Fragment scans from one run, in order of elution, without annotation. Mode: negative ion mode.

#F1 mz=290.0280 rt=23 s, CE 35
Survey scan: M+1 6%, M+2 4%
(86.985,7)  (141.980,7)  (166.053,100)
(184.094,9)

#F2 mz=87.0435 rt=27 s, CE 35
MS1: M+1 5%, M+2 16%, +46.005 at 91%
(66.173,5)  (87.044,100)

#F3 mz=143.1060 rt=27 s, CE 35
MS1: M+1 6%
(69.012,10)  (76.990,12)  (78.998,18)
(99.043,43)  (99.924,63)  (143.106,100)

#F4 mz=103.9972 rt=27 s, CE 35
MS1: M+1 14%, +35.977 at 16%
(51.753,5)  (60.008,100)  (73.736,5)
(90.276,5)  (100.161,5)

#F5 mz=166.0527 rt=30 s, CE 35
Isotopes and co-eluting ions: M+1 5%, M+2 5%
(68.994,4)  (79.956,36)  (80.964,3)
(122.965,1)  (166.053,100)

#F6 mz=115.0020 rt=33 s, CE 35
(59.012,8)  (60.992,100)  (72.968,35)
(73.028,71)  (99.007,8)  (99.924,18)

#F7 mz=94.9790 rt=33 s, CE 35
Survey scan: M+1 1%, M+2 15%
(76.968,100)  (94.979,83)

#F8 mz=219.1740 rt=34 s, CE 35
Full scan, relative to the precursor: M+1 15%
(219.080,1)  (219.114,1)  (219.174,100)
(219.212,1)  (219.217,1)  (219.256,1)
(219.277,1)

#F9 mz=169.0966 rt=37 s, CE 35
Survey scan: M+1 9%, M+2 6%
(68.013,4)  (71.012,10)  (75.959,2)
(125.095,5)  (169.096,100)

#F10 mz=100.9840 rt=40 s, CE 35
(56.994,100)  (60.992,55)  (61.987,5)
(99.041,6)

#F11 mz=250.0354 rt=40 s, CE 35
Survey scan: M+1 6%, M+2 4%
(165.996,2)  (166.053,100)

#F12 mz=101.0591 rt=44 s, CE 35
(56.994,100)  (58.028,2)  (60.992,59)
(61.987,15)  (73.028,4)  (99.041,6)
(101.059,86)

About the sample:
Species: Mus musculus
Acquired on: Thermo Q Exactive Orbitrap
Sample: treatment: 13C-glucose infusion of dam for 3 hours; material: fetal brain; time: embryonic day 15; genotype: wild type dam; health: normal pregnancy (euglycemic)
Data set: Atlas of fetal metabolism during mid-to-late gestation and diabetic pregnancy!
